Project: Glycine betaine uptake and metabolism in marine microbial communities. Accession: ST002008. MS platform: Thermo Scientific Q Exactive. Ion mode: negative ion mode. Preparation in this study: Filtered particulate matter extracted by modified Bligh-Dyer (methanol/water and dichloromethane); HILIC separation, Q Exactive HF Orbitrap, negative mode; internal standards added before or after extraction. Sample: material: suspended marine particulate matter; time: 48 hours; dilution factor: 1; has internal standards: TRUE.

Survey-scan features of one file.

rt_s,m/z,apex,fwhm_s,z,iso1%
1129,141.0004,1.1e5,12,-,-
1129,129.0911,1.0e5,11,-,-
1130,188.9538,9.0e4,7,-,-
1131,123.9010,1.6e5,36,-,-
1132,80.0106,1.6e5,7,-,-
1132,280.9057,1.4e5,9,-,-
1132,102.0549,1.2e5,17,-,-
1132,262.9076,1.2e5,6,-,-
1132,228.0700,9.1e4,10,-,-
1135,138.0187,1.2e5,42,-,-
1136,72.0079,1.3e5,6,-,-
1137,92.0243,6.7e5,5,-,-
1137,95.0240,4.0e5,6,-,-
1137,150.0664,3.6e5,5,-,-
1137,111.0552,2.7e5,6,-,-
1137,161.0460,2.5e5,9,-,-
1137,173.0461,2.2e5,19,-,-
1137,144.0558,2.2e5,6,-,-
1137,152.0457,1.6e5,6,-,-
1137,210.0783,1.3e5,7,-,-
1137,188.9390,1.2e5,6,-,-
1138,122.0349,7.4e5,5,-,-
1138,65.0133,7.4e5,6,-,-
1138,131.0353,7.1e5,4,-,-
1138,134.0350,6.4e5,5,-,-
1138,136.0507,6.4e5,5,-,-
1138,120.0556,6.3e5,5,-,-
1138,82.0286,5.9e5,8,-,-
1138,82.0399,5.5e5,5,-,-
1138,157.0511,5.2e5,7,-,-
1138,105.0447,5.0e5,8,-,-
1138,121.0509,4.8e5,10,-,-
1138,133.0509,4.6e5,4,-,-
1138,130.0401,4.5e5,6,-,-
1138,107.0240,4.4e5,6,-,-
1138,159.0668,4.3e5,5,-,-
1138,171.0668,4.2e5,5,-,-
1138,90.0086,4.0e5,9,-,-
1138,175.0618,3.6e5,4,-,-
1138,118.0400,3.6e5,8,-,-
1138,124.0506,3.5e5,6,-,-
1138,108.0192,3.5e5,6,-,-
1138,110.0348,3.4e5,5,-,-
1138,186.0781,3.3e5,6,-,-
1138,121.0397,3.2e5,6,-,-
1138,93.0082,2.8e5,9,-,-
1138,149.0459,2.7e5,8,-,-
1138,198.0781,2.5e5,13,-,-
1138,137.0347,2.3e5,6,-,-
1138,202.0731,2.2e5,9,-,-
1138,172.0622,2.1e5,10,-,-
1138,160.0509,2.1e5,6,-,-
1138,111.0189,2.0e5,6,-,-
1138,96.0079,2.0e5,5,-,-
1138,190.0729,1.8e5,29,-,-
1138,119.0240,1.7e5,9,-,-
1138,133.0398,1.3e5,9,-,-
1138,89.0232,1.1e5,8,-,-
1138,140.0456,1.0e5,6,-,-
1138,94.0286,9.4e4,5,-,-
1139,146.0715,1.3e5,14,-,-
1143,339.9044,1.9e5,55,-,-
1143,117.0182,1.2e5,13,-,-
1145,352.8943,1.3e5,8,-,-
1145,80.0106,1.2e5,9,-,-
1146,156.9423,2.1e5,63,-,-
1146,76.9688,1.6e5,7,-,-
1146,101.0345,1.3e5,12,-,-
1146,166.0536,1.1e5,4,-,-
1147,61.0020,7.3e5,10,-,-
1147,239.9234,2.0e5,9,-,-
1147,201.0777,1.4e5,10,-,-
1147,133.0397,1.2e5,6,-,-
1147,199.1700,1.1e5,10,-,-
1148,133.0510,3.0e5,8,-,-
1148,289.8972,1.2e5,10,-,-
1150,122.0349,7.2e5,7,-,-
1150,107.0240,4.7e5,5,-,-
1150,108.0192,4.5e5,3,-,-
1150,138.0663,4.3e5,5,-,-
1150,97.0396,3.8e5,4,-,-
1150,99.0188,3.3e5,4,-,-
1150,125.0346,2.6e5,6,-,-
1150,177.0775,2.3e5,20,-,-
1150,160.0508,2.2e5,6,-,-
1150,111.0189,2.2e5,5,-,-
1150,164.0459,1.7e5,10,-,-
1150,100.0393,1.3e5,20,-,-
1150,72.0079,1.0e5,5,-,-
1151,165.0186,1.7e5,12,-,-
1151,61.0174,6.2e5,22,-,-
1151,166.9567,1.0e5,5,-,-
1152,117.0183,1.1e5,10,-,-
1154,148.9610,1.8e5,49,-,-
1154,60.9745,1.5e5,14,-,-
1155,122.9665,2.0e5,47,-,-
1156,89.0232,1.3e5,13,-,-
1158,246.9300,3.9e5,307,-,-
1158,188.9389,1.4e5,33,-,-
1159,114.9352,1.4e5,61,-,-
1160,82.0286,7.4e5,6,-,-
1160,108.0192,6.6e5,5,-,-
1160,82.0399,6.5e5,5,-,-
1160,130.0400,6.1e5,5,-,-
1160,107.0239,5.7e5,5,-,-
1160,175.0618,5.7e5,6,-,-
1160,95.0239,5.7e5,8,-,-
1160,90.0086,5.6e5,6,-,-
1160,65.9972,5.5e5,9,-,-
1160,98.0236,5.5e5,10,-,-
1160,81.0446,5.4e5,7,-,-
1160,171.0668,5.2e5,6,-,-
1160,157.0512,5.1e5,5,-,-
1160,159.0669,4.8e5,6,-,-
1160,186.0779,4.5e5,6,-,-
1160,133.0510,4.5e5,10,-,-
1160,125.0346,4.4e5,8,-,-
1160,121.0397,4.2e5,4,-,-
1160,189.0776,3.7e5,10,-,-
1160,149.0459,3.7e5,6,-,-
1160,97.0396,3.5e5,5,-,-
1160,177.0775,2.9e5,7,-,-
1160,166.0615,2.9e5,7,-,-
1160,152.0456,2.8e5,8,-,-
1160,161.0460,2.7e5,7,-,-
1160,187.0619,2.5e5,9,-,-
1160,173.0825,2.3e5,13,-,-
1160,173.0462,2.3e5,5,-,-
1160,100.0393,1.8e5,9,-,-
1160,72.9919,1.7e5,5,-,-
1160,144.0558,1.7e5,17,-,-
1160,127.0502,1.4e5,9,-,-
1160,228.0889,1.3e5,12,-,-
1160,101.0345,1.2e5,11,-,-
1161,188.9539,1.2e5,22,-,-
1162,248.9222,1.4e5,11,-,-
1163,60.8695,5.7e5,6,-,-
1163,222.9147,1.7e5,56,-,-
1167,227.8549,1.9e5,7,-,-
1167,346.8774,1.3e5,13,-,-
1167,141.0005,1.2e5,11,-,-
1168,129.0911,1.6e5,30,-,-
1168,370.8926,9.2e4,6,-,-
1168,95.9791,8.6e4,8,-,-
1169,61.0272,2.9e5,18,-,-
1169,84.0079,1.7e5,34,-,-
1169,127.0502,9.1e4,10,-,-
1170,268.9186,1.3e5,10,-,-
1170,105.9348,1.2e5,30,-,-
1171,60.8695,6.4e5,11,-,-
1172,166.9568,1.1e5,9,-,-
1173,61.0359,2.9e5,54,-,-
1173,262.9075,9.8e4,8,-,-
1174,256.9111,2.0e5,49,-,-
1174,227.8514,2.0e5,28,-,-
1174,165.0186,1.4e5,65,-,-
1175,66.0086,4.2e5,10,-,-
1175,65.9972,2.0e5,10,-,-
1175,239.9233,2.0e5,38,-,-
1175,161.0461,1.4e5,13,-,-
1175,193.0726,9.4e4,6,-,-
1176,92.0242,5.7e5,6,-,-
1176,136.0506,5.4e5,7,-,-
1176,134.0350,4.9e5,9,-,-
1176,105.0447,4.4e5,11,-,-
1176,96.0080,1.4e5,10,-,-
1176,173.0826,1.3e5,13,-,-
1176,89.0232,1.2e5,15,-,-
1177,146.0714,1.5e5,14,-,-
1177,216.0889,1.5e5,14,-,-
1177,172.0622,1.4e5,6,-,-
1179,157.0512,3.8e5,8,-,-
1179,144.0558,1.8e5,9,-,-
1179,198.0780,1.4e5,30,-,-
1179,133.0398,1.3e5,24,-,-
1180,248.9223,1.8e5,9,-,-
1180,257.9213,8.3e4,5,-,-
1183,286.9227,1.0e5,19,-,-
1183,247.9122,8.0e4,13,-,-
1184,188.9538,1.4e5,9,-,-
1187,164.0457,1.4e5,8,-,-
1187,72.0079,1.4e5,8,-,-
1187,141.0005,1.2e5,17,-,-
1188,146.0350,1.1e5,4,-,-
1189,60.8695,5.8e5,9,-,-
1189,160.0509,1.5e5,7,-,-
1189,117.0183,1.3e5,19,-,-
1189,102.0549,1.3e5,40,-,-
1189,129.0911,1.2e5,13,-,-
1189,150.0300,8.1e4,9,-,-
1190,61.0269,3.4e5,33,-,-
1190,210.0591,1.9e5,110,-,-
1191,96.0080,1.5e5,15,-,-
1191,292.9057,1.1e5,10,-,-
1192,166.0537,1.2e5,10,-,-
1194,111.0189,1.6e5,12,-,-
1194,93.0082,1.5e5,11,-,-
1194,178.9766,1.1e5,17,-,-
1195,60.9565,2.9e5,23,-,-
1195,160.0508,1.8e5,4,-,-
1195,166.0617,1.2e5,4,-,-
1196,248.9222,2.0e5,40,-,-
1196,213.0728,1.4e5,6,-,-
1196,139.0503,1.3e5,10,-,-
1196,72.9920,1.0e5,7,-,-
1196,225.0891,8.2e4,6,-,-
1197,227.8543,2.1e5,10,-,-
1197,149.0460,1.8e5,6,-,-
1197,286.9227,1.2e5,10,-,-
1197,294.9043,8.4e4,10,-,-
1199,101.0345,1.1e5,11,-,-
1200,63.9995,1.5e5,12,-,-
1200,240.9460,1.1e5,10,-,-
1200,239.9234,1.0e5,8,-,-
1201,268.9187,1.7e5,24,-,-
1202,60.8695,7.2e5,12,-,-
1202,61.9982,2.4e5,8,-,-
1202,80.0105,1.4e5,47,-,-
1202,259.9198,1.4e5,18,-,-
1202,129.0911,1.0e5,15,-,-
1202,188.9540,9.7e4,10,-,-
1202,173.9770,7.4e4,8,-,-
1203,163.0617,7.3e5,6,-,-
1203,134.0351,7.1e5,4,-,-
1203,121.0509,7.0e5,5,-,-
1203,118.0400,6.7e5,4,-,-
1203,171.0669,6.7e5,4,-,-
1203,130.0401,5.7e5,5,-,-
1203,157.0512,5.4e5,4,-,-
1203,159.0668,5.2e5,5,-,-
1203,150.0665,5.2e5,8,-,-
1203,175.0619,4.7e5,4,-,-
1203,186.0781,4.4e5,8,-,-
1203,133.0510,4.4e5,9,-,-
1203,121.0397,4.0e5,4,-,-
1203,187.0620,3.7e5,4,-,-
1203,147.0667,3.7e5,11,-,-
1203,124.0506,3.4e5,26,-,-
1203,189.0776,3.4e5,8,-,-
1203,173.0462,3.3e5,4,-,-
1203,133.0398,3.0e5,12,-,-
1203,144.0559,2.7e5,4,-,-
1203,60.9567,2.6e5,28,-,-
1203,146.0350,2.5e5,12,-,-
1203,164.0458,2.5e5,4,-,-
1203,190.0730,2.3e5,25,-,-
1203,201.0778,2.2e5,8,-,-
1203,184.0623,2.1e5,9,-,-
1203,160.0508,2.1e5,19,-,-
1203,198.0781,1.9e5,4,-,-
1203,216.0889,1.8e5,20,-,-
1203,135.0554,1.8e5,10,-,-
1203,185.0825,1.6e5,8,-,-
1203,166.0615,1.6e5,8,-,-
1203,120.0192,1.6e5,9,-,-
1203,110.0430,1.0e5,7,-,-
1204,214.0813,1.6e5,7,-,-
1205,166.0535,9.0e4,7,-,-
1207,214.0782,1.4e5,19,-,-
1207,141.0004,1.1e5,11,-,-
1208,90.0086,3.9e5,10,-,-
1208,93.0082,2.8e5,21,-,-
1209,66.0086,5.8e5,15,-,-
1210,61.0087,1.4e5,30,-,-
1210,117.0184,1.1e5,23,-,-
1210,227.8542,2.1e5,12,-,-
1210,67.0290,2.0e5,12,-,-
1210,152.0458,2.0e5,21,-,-
1210,339.9046,1.7e5,18,-,-
1210,114.9351,1.1e5,12,-,-
1210,105.9348,1.0e5,10,-,-
1211,60.8695,5.0e5,10,-,-
1211,172.9762,2.4e5,19,-,-
1211,60.9788,2.3e5,46,-,-
1211,247.9122,1.7e5,5,-,-
1211,289.8973,1.0e5,7,-,-
1212,202.0731,2.3e5,16,-,-
1212,116.0244,1.9e5,14,-,-
1212,84.0079,1.7e5,49,-,-
1212,94.0286,1.4e5,16,-,-
1212,100.0030,1.3e5,6,-,-
1212,110.0236,1.1e5,12,-,-
1213,75.9934,2.1e5,242,-,-
1213,268.9186,1.1e5,9,-,-
1214,105.0447,7.1e5,10,-,-
1214,161.0461,2.3e5,18,-,-
1214,100.0393,1.9e5,13,-,-
1214,76.0028,1.8e5,8,-,-
1214,150.0301,1.4e5,10,-,-
1214,108.0556,1.1e5,7,-,-
1217,107.0240,5.1e5,10,-,-
1217,65.9972,3.5e5,15,-,-
1217,125.0346,3.2e5,6,-,-
1217,111.0553,3.0e5,11,-,-
1217,111.0189,2.8e5,9,-,-
1217,239.9232,2.3e5,11,-,-
1217,140.0456,2.0e5,13,-,-
1217,76.9868,1.8e5,8,-,-
1217,178.0617,1.3e5,8,-,-
1217,127.0503,1.2e5,23,-,-
1217,228.0890,1.1e5,10,-,-
1217,193.0726,9.8e4,9,-,-
1218,286.9227,1.3e5,7,-,-
1219,94.9919,3.4e5,93,-,-
1219,140.9646,3.2e5,204,-,-
1219,113.0346,1.5e5,17,-,-
1219,94.0035,1.2e5,8,-,-
1219,157.0114,1.1e5,15,-,-
1219,173.0825,1.1e5,13,-,-
1220,294.9046,1.2e5,9,-,-
1222,60.8695,6.5e5,6,-,-
1222,61.0269,2.6e5,32,-,-
1222,60.9781,2.4e5,9,-,-
1222,101.0345,1.3e5,12,-,-
1222,107.0371,1.3e5,9,-,-
1223,114.9352,1.2e5,14,-,-
1224,89.0233,1.8e5,11,-,-
1224,128.0343,7.7e4,14,-,-
1225,238.9486,3.6e5,61,-,-
1225,259.9200,1.5e5,12,-,-
1226,138.0188,1.1e5,13,-,-
1227,370.8927,7.9e4,7,-,-
1228,61.0030,6.0e5,7,-,-
1228,61.0023,2.9e5,11,-,-
1228,102.0549,1.4e5,12,-,-
1229,286.9226,1.0e5,7,-,-
1230,61.0046,2.4e5,16,-,-
1230,188.9389,1.2e5,46,-,-
1230,239.9231,1.2e5,17,-,-
1231,160.0509,2.1e5,9,-,-
1231,117.0184,1.4e5,10,-,-
1232,136.0506,6.8e5,10,-,-
1232,122.0349,6.4e5,9,-,-
1232,92.0242,6.3e5,10,-,-
1232,82.0286,5.9e5,8,-,-
1232,157.0512,4.7e5,10,-,-
1232,107.0240,4.3e5,9,-,-
1232,162.0665,4.2e5,7,-,-
1232,124.0506,4.1e5,10,-,-
1232,95.0239,3.8e5,10,-,-
1232,125.0346,2.9e5,8,-,-
1232,138.0662,2.7e5,9,-,-
1232,172.0622,2.2e5,10,-,-
1232,116.0244,2.0e5,7,-,-
1232,164.0458,2.0e5,10,-,-
1232,96.0080,1.9e5,16,-,-
1232,216.0889,1.7e5,15,-,-
1232,133.0398,1.6e5,15,-,-
1232,191.0570,1.6e5,12,-,-
1232,135.0554,1.5e5,10,-,-
1232,101.0233,1.4e5,70,-,-
1232,140.0456,1.4e5,8,-,-
1232,191.0933,1.3e5,5,-,-
1232,94.0286,1.1e5,8,-,-
1233,66.0085,5.8e5,7,-,-
1233,110.0348,3.6e5,8,-,-
1233,65.9972,2.9e5,9,-,-
1233,149.0459,2.4e5,8,-,-
1233,137.0346,2.4e5,6,-,-
1233,69.0082,2.0e5,6,-,-
1233,161.0460,1.7e5,10,-,-
1233,190.0729,1.5e5,7,-,-
1233,127.0502,1.4e5,9,-,-
1233,247.9116,1.1e5,8,-,-
1233,346.8774,1.1e5,11,-,-
1233,108.0555,1.0e5,5,-,-
1235,101.0345,1.7e5,25,-,-
1235,138.0299,1.5e5,7,-,-
1235,129.0911,1.5e5,50,-,-
1235,198.0781,1.4e5,14,-,-
1235,98.0348,1.3e5,6,-,-
1235,201.0778,1.3e5,15,-,-
1235,113.0345,1.2e5,13,-,-
1236,227.8510,2.2e5,30,-,-
1236,100.0029,1.4e5,17,-,-
1237,248.9223,1.5e5,15,-,-
1239,165.0187,1.2e5,12,-,-
1240,61.0271,2.7e5,15,-,-
1240,249.9702,1.5e5,15,-,-
1241,60.9788,3.3e5,12,-,-
1241,61.0037,2.7e5,27,-,-
1241,352.8945,1.1e5,7,-,-
1242,166.9567,8.6e4,8,-,-
1243,89.0232,1.5e5,23,-,-
1243,289.8975,1.3e5,11,-,-
1243,146.0716,1.3e5,8,-,-
1244,140.0457,1.7e5,11,-,-
1244,201.0777,1.2e5,9,-,-
1244,144.0559,1.1e5,6,-,-
1245,66.0086,5.2e5,4,-,-
1245,120.0557,5.1e5,27,-,-
1245,108.0192,3.8e5,7,-,-
1245,113.0346,1.8e5,5,-,-
1246,137.0347,2.3e5,32,-,-
1246,72.9919,1.9e5,6,-,-
1246,80.0106,1.5e5,40,-,-
1246,138.0300,1.0e5,9,-,-
1246,198.0781,1.0e5,13,-,-
1246,188.9388,9.8e4,19,-,-
1248,60.9824,7.2e5,10,-,-
